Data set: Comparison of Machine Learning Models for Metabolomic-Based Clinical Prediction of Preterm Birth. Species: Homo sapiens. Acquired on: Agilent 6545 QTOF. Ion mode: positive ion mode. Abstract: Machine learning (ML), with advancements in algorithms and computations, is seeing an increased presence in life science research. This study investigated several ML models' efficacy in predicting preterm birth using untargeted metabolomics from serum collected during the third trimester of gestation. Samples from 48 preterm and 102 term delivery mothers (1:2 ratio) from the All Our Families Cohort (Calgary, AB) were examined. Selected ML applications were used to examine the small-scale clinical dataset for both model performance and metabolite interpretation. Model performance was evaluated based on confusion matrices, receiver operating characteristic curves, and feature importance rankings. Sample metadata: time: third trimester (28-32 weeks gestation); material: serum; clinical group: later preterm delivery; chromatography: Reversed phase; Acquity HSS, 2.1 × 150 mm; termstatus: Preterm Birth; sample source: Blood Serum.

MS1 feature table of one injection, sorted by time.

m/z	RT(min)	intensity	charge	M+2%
239.125	5.59	7.5e2	-	-
235.153	5.59	7.1e2	-	-
90.507	5.60	1.1e3	-	-
101.060	5.60	6.9e2	-	-
611.358	5.60	5.7e2	-	-
229.140	5.60	4.4e2	-	-
719.443	5.60	3.3e2	-	-
281.098	5.61	8.1e2	-	-
249.109	5.61	1.8e3	-	-
208.130	5.61	4.1e2	-	-
321.128	5.61	4.0e2	-	-
221.078	5.62	1.5e3	-	-
245.174	5.62	5.7e2	-	-
351.111	5.62	5.0e2	-	-
271.114	5.63	1.6e3	-	-
205.083	5.63	7.7e2	-	-
343.066	5.63	5.3e2	-	-
237.146	5.63	4.8e2	-	-
360.056	5.63	4.6e2	-	-
212.098	5.63	3.9e2	-	-
112.028	5.63	3.7e2	-	-
235.092	5.63	1.7e3	-	-
188.000	5.63	1.3e3	-	-
465.199	5.63	1.0e3	-	-
450.274	5.63	8.3e2	-	-
238.141	5.63	8.1e2	-	-
86.518	5.63	7.4e2	-	-
202.112	5.63	7.1e2	-	-
482.189	5.63	6.8e2	-	-
156.068	5.63	6.8e2	-	-
285.065	5.63	6.5e2	-	-
136.056	5.63	6.3e2	-	-
117.091	5.63	6.0e2	-	-
223.047	5.63	4.5e2	-	-
311.145	5.63	4.3e2	-	-
155.038	5.63	3.6e2	-	-
251.125	5.64	1.4e3	-	-
161.065	5.64	1.2e3	-	-
217.081	5.64	6.8e2	-	-
112.991	5.64	6.3e2	-	-
377.046	5.64	5.9e2	-	-
218.087	5.64	5.1e2	-	-
247.086	5.64	3.8e2	-	-
434.158	5.64	3.6e2	-	-
140.068	5.64	3.3e2	-	-
71.085	5.64	1.0e3	-	-
403.228	5.64	4.1e2	-	-
156.051	5.64	4.0e2	-	-
419.223	5.65	5.2e2	-	-
214.113	5.65	4.7e2	-	-
265.141	5.65	3.4e2	-	-
177.088	5.66	1.3e3	-	-
186.221	5.66	1.1e3	-	-
167.117	5.66	3.7e2	-	-
109.100	5.66	3.2e2	-	-
142.122	5.66	7.0e2	-	-
184.206	5.67	7.2e2	-	-
234.112	5.68	4.5e2	-	-
128.107	5.68	6.7e2	-	-
122.097	5.68	3.5e2	-	-
267.120	5.69	9.3e2	-	-
416.314	5.69	1.2e3	-	-
144.982	5.69	4.0e2	-	-
139.112	5.69	3.6e2	-	-
219.099	5.69	3.5e2	-	-
164.104	5.70	4.5e2	-	-
181.120	5.70	7.5e2	-	-
239.161	5.70	5.1e2	-	-
127.073	5.72	4.0e2	-	-
339.186	5.72	3.7e2	-	-
207.159	5.73	5.2e2	-	-
267.156	5.73	3.5e2	-	-
333.144	5.73	1.3e3	-	-
192.065	5.73	4.3e2	-	-
160.957	5.73	3.3e2	-	-
463.249	5.74	5.0e2	-	-
176.071	5.74	4.2e2	-	-
218.121	5.75	5.0e2	-	-
122.097	5.75	3.5e2	-	-
69.994	5.75	4.8e2	-	-
135.117	5.76	4.8e2	-	-
151.070	5.76	9.8e2	-	-
153.127	5.76	7.8e2	-	-
263.184	5.76	3.6e2	-	-
315.176	5.76	3.3e2	-	-
253.140	5.77	9.8e2	-	-
355.126	5.77	5.8e2	-	-
227.164	5.77	4.4e2	-	-
224.126	5.78	5.3e2	-	-
310.200	5.78	4.6e2	-	-
193.997	5.78	3.8e2	-	-
370.144	5.78	3.4e2	-	-
210.112	5.78	1.1e3	-	-
98.984	5.78	7.7e2	-	-
91.007	5.78	3.6e2	-	-
357.187	5.80	1.6e3	1	-
227.125	5.80	5.0e2	-	-
309.129	5.80	4.3e2	-	-
265.104	5.80	5.0e2	-	-
241.140	5.81	9.3e2	-	-
314.231	5.81	7.1e2	-	-
238.142	5.81	3.4e2	-	-
123.080	5.81	3.3e2	-	-
249.109	5.82	1.2e3	-	-
200.128	5.82	1.0e3	-	-
274.140	5.82	9.0e2	-	-
327.176	5.82	5.8e2	-	-
251.088	5.82	4.5e2	-	-
156.068	5.82	1.0e3	-	-
290.043	5.82	9.9e2	-	-
225.109	5.82	3.5e2	-	-
246.130	5.83	5.8e2	-	-
336.085	5.84	5.6e2	-	-
259.102	5.84	4.9e2	-	-
279.072	5.84	4.9e2	-	-
296.107	5.84	4.2e2	-	-
100.082	5.84	4.0e2	-	-
281.097	5.84	2.0e3	-	-
71.085	5.84	2.0e3	-	-
311.145	5.84	1.3e3	-	-
403.228	5.84	1.1e3	-	-
313.148	5.84	9.0e2	2	-
327.142	5.84	7.4e2	-	-
462.024	5.84	6.1e2	-	-
533.186	5.84	6.1e2	-	-
456.140	5.84	6.0e2	-	-
203.111	5.84	6.0e2	-	-
90.976	5.84	6.0e2	-	-
293.053	5.84	4.7e2	-	-
263.057	5.84	4.7e2	-	-
419.194	5.85	2.1e3	1	-
337.093	5.85	2.1e3	-	-
117.091	5.85	1.1e3	-	-
190.000	5.85	8.0e2	-	-
345.157	5.85	7.2e2	-	-
243.941	5.85	6.4e2	-	-
455.170	5.85	5.6e2	-	-
469.192	5.85	5.5e2	-	-
334.137	5.85	4.3e2	-	-
426.676	5.85	4.2e2	-	-
339.094	5.85	3.9e2	-	-
298.087	5.85	3.9e2	-	-
428.043	5.85	3.8e2	-	-
137.551	5.85	3.7e2	-	-
175.954	5.85	3.7e2	-	-
260.931	5.85	3.6e2	-	-
359.032	5.85	3.4e2	-	-
360.056	5.85	2.0e3	-	-
297.061	5.85	1.9e3	-	-
229.075	5.85	1.6e3	-	-
324.134	5.85	1.2e3	2	-
219.089	5.85	1.2e3	2	-
550.176	5.85	6.3e2	-	-
567.167	5.85	5.8e2	-	-
314.148	5.85	5.8e2	-	-
365.048	5.85	4.5e2	-	-
285.065	5.85	4.4e2	-	-
432.163	5.85	4.3e2	-	-
382.038	5.85	4.3e2	-	-
416.148	5.85	3.6e2	-	-
449.221	5.85	3.6e2	-	-
142.122	5.85	3.6e2	-	-
223.048	5.86	1.9e3	-	-
291.051	5.86	1.4e3	-	-
298.173	5.86	9.0e2	-	-
140.068	5.86	5.9e2	-	-
220.086	5.86	4.4e2	-	-
377.046	5.86	1.2e3	-	-
331.616	5.86	6.0e2	-	-
332.119	5.86	4.6e2	-	-
237.109	5.87	6.7e2	-	-
261.091	5.87	3.3e2	-	-
112.991	5.87	9.4e2	-	-
156.051	5.87	4.6e2	-	-
203.065	5.87	3.8e2	-	-
136.556	5.87	3.7e2	-	-
241.104	5.88	5.4e2	-	-
507.276	5.88	3.6e2	-	-
375.234	5.89	1.8e3	-	-
161.065	5.89	1.4e3	-	-
86.517	5.89	6.9e2	-	-
281.135	5.89	3.8e2	-	-
581.349	5.89	1.4e3	1	-
196.131	5.89	7.2e2	-	-
136.056	5.90	1.7e3	-	-
251.125	5.90	8.1e2	-	-
359.007	5.90	4.3e2	-	-
430.330	5.90	4.9e2	-	-
265.141	5.90	4.1e2	-	-
239.125	5.91	1.9e3	1	-
329.192	5.91	7.9e2	-	-
123.081	5.91	5.4e2	-	-
156.138	5.91	5.3e2	-	-
355.125	5.92	7.2e2	-	-
207.099	5.92	1.6e3	-	-
551.301	5.93	3.9e2	-	-
229.141	5.94	8.8e2	-	-
118.122	5.94	4.1e2	-	-
279.155	5.94	5.2e2	-	-
239.161	5.94	3.5e2	-	-
273.167	5.95	9.2e2	-	-
179.105	5.95	8.3e2	-	-
233.078	5.95	1.5e3	-	-
374.214	5.96	5.8e2	-	-
223.130	5.96	1.4e3	-	-
625.375	5.96	1.0e3	1	-
152.016	5.96	6.3e2	-	-
327.177	5.96	6.0e2	-	-
223.093	5.96	4.1e2	-	-
287.182	5.97	5.5e2	-	-
289.140	5.97	4.5e2	-	-
195.099	5.97	7.0e2	-	-
139.112	5.98	4.4e2	-	-
346.195	5.98	4.9e2	-	-
333.143	5.99	1.1e3	-	-
209.078	5.99	5.0e2	-	-
509.274	5.99	3.6e2	-	-
243.156	6.00	2.0e3	-	-
271.150	6.00	1.3e3	-	-
127.073	6.00	3.4e2	-	-
144.138	6.01	1.4e3	-	-
669.401	6.01	4.9e2	-	-
295.151	6.02	6.3e2	-	-
249.109	6.02	4.2e2	-	-
149.023	6.03	5.6e2	-	-
280.018	6.03	5.2e2	-	-
237.109	6.04	3.3e2	-	-
943.988	6.06	3.4e2	-	-
223.093	6.06	4.4e2	-	-
101.096	6.07	3.7e2	-	-
247.153	6.07	5.9e2	-	-
261.103	6.08	8.2e2	-	-
177.148	6.08	6.3e2	-	-
309.129	6.08	5.4e2	-	-
128.565	6.08	4.8e2	-	-
108.051	6.08	4.5e2	-	-
143.054	6.08	4.7e2	-	-
163.568	6.09	6.6e2	-	-
291.117	6.10	6.7e2	-	-
368.208	6.10	6.5e2	-	-
237.146	6.10	7.6e2	-	-
265.140	6.10	5.0e2	-	-
237.109	6.10	3.6e2	-	-
239.162	6.11	9.5e2	-	-
508.316	6.11	5.4e2	-	-
317.192	6.11	5.4e2	-	-
244.026	6.11	3.4e2	-	-
239.088	6.11	1.6e3	-	-
315.156	6.11	4.4e2	-	-
70.991	6.12	3.4e2	-	-
192.099	6.12	5.9e2	-	-
253.140	6.12	5.5e2	-	-
283.150	6.13	1.6e3	-	-
255.119	6.13	5.5e2	-	-
251.125	6.13	5.2e2	-	-
390.221	6.13	5.4e2	-	-
225.110	6.15	4.9e2	-	-
202.099	6.16	6.3e2	-	-
315.176	6.16	7.5e2	-	-
239.125	6.17	3.9e2	-	-
285.095	6.17	6.1e2	-	-
227.059	6.19	3.6e2	-	-
211.094	6.19	2.0e3	-	-
303.119	6.19	8.9e2	-	-
233.075	6.19	7.4e2	-	-
134.547	6.19	5.7e2	-	-
412.234	6.20	3.3e2	-	-
552.342	6.22	5.7e2	-	-
233.114	6.22	6.6e2	-	-
325.160	6.22	4.3e2	-	-
361.218	6.23	3.7e2	-	-
477.265	6.23	3.5e2	-	-
357.187	6.23	1.3e3	-	-
177.007	6.23	5.4e2	-	-
241.140	6.24	6.3e2	-	-
302.232	6.24	6.1e2	-	-
595.364	6.25	1.9e3	1	-
239.162	6.26	1.2e3	-	-
180.048	6.26	1.0e3	-	-
305.135	6.26	5.2e2	-	-
237.109	6.27	9.3e2	-	-
158.002	6.27	5.1e2	-	-
104.008	6.27	4.2e2	-	-
521.291	6.27	4.0e2	-	-
183.149	6.27	3.7e2	-	-
197.078	6.28	1.0e3	-	-
225.147	6.29	4.6e2	-	-
209.114	6.29	3.5e2	-	-
249.109	6.30	5.6e2	-	-
253.140	6.31	3.8e2	-	-
105.033	6.31	4.4e2	-	-
267.119	6.32	1.6e3	-	-
639.391	6.32	1.2e3	1	-
223.093	6.32	3.9e2	-	-
285.166	6.32	3.3e2	-	-
283.150	6.34	3.6e2	-	-
261.109	6.34	9.6e2	-	-
353.203	6.34	8.5e2	-	-
683.417	6.34	7.1e2	-	-
363.215	6.35	4.0e2	-	-
122.964	6.35	5.0e2	-	-
565.317	6.35	3.8e2	-	-
323.145	6.36	3.7e2	-	-
235.130	6.37	9.1e2	-	-
252.156	6.37	3.8e2	-	-
222.146	6.38	1.8e3	-	-
209.115	6.38	8.7e2	-	-
299.145	6.38	7.5e2	-	-
235.094	6.40	9.2e2	-	-
190.086	6.40	5.2e2	-	-
130.065	6.40	3.8e2	-	-
157.080	6.40	6.9e2	-	-
197.115	6.40	5.0e2	-	-
265.141	6.40	3.4e2	-	-
357.187	6.41	2.0e3	-	-
375.216	6.42	1.0e3	2	-
255.192	6.42	6.5e2	-	-
285.130	6.42	4.6e2	-	-
727.442	6.42	4.4e2	-	-
337.161	6.43	7.9e2	-	-
281.134	6.43	3.5e2	-	-
134.097	6.43	7.6e2	-	-
397.229	6.44	8.4e2	-	-
122.096	6.44	4.7e2	-	-
943.989	6.44	3.5e2	-	-
144.138	6.44	9.0e2	-	-
243.157	6.45	1.1e3	-	-
329.156	6.45	4.8e2	-	-
293.135	6.45	9.6e2	-	-
195.099	6.47	1.3e3	-	-
433.275	6.47	9.0e2	-	-
341.192	6.47	6.4e2	-	-
291.156	6.47	3.4e2	-	-
221.114	6.47	3.3e2	-	-
279.156	6.47	5.4e2	-	-
241.104	6.48	4.9e2	-	-
241.177	6.48	3.8e2	-	-
246.242	6.49	1.3e3	-	-
419.242	6.49	7.9e2	2	-
127.073	6.49	4.1e2	-	-
279.120	6.49	3.9e2	-	-
238.177	6.51	8.7e2	-	-
302.031	6.52	6.9e2	-	-
314.232	6.52	4.7e2	-	-
104.008	6.52	3.7e2	-	-
304.028	6.53	5.0e2	-	-
477.302	6.54	1.3e3	1	-
441.255	6.54	6.2e2	-	-
107.086	6.54	3.7e2	-	-
287.182	6.55	6.9e2	-	-
356.881	6.55	3.5e2	-	-
521.328	6.55	1.7e3	-	-
193.120	6.55	1.1e3	-	-
432.255	6.55	6.6e2	-	-
463.268	6.56	4.1e2	-	-
294.167	6.56	3.9e2	-	-
219.099	6.57	4.7e2	-	-
148.112	6.58	1.9e3	-	-
121.088	6.58	7.2e2	-	-
195.121	6.59	2.0e3	-	-
263.125	6.59	9.1e2	-	-
267.119	6.59	5.7e2	-	-
566.357	6.59	4.4e2	-	-
122.096	6.60	6.9e2	-	-
234.117	6.60	3.7e2	-	-
241.140	6.60	3.5e2	-	-
295.151	6.60	1.5e3	-	-
144.138	6.60	1.3e3	-	-
522.331	6.60	4.0e2	-	-
485.282	6.60	3.3e2	-	-
387.234	6.61	7.6e2	-	-
243.158	6.61	1.0e3	-	-
261.168	6.61	9.7e2	-	-
253.140	6.61	5.2e2	-	-
261.169	6.62	9.1e2	-	-
277.140	6.62	4.5e2	-	-
208.133	6.62	3.7e2	-	-
305.133	6.63	7.1e2	-	-
115.963	6.63	3.8e2	-	-
214.917	6.63	3.3e2	-	-
565.354	6.63	1.7e3	-	-
331.208	6.63	1.2e3	-	-
170.575	6.63	6.6e2	-	-
150.061	6.63	3.5e2	-	-
263.161	6.64	1.6e3	-	-
214.143	6.64	6.6e2	-	-
156.138	6.64	4.1e2	-	-
178.121	6.64	3.5e2	-	-
70.991	6.65	3.8e2	-	-
285.130	6.65	3.7e2	-	-
401.167	6.66	8.1e2	-	-
249.109	6.66	3.7e2	-	-
609.380	6.67	1.6e3	1	-
227.125	6.68	1.1e3	-	-
142.562	6.68	9.9e2	-	-
289.095	6.68	7.1e2	-	-
109.101	6.68	7.7e2	-	-
131.001	6.68	4.7e2	-	-
257.136	6.68	4.4e2	-	-
331.150	6.69	3.7e2	-	-
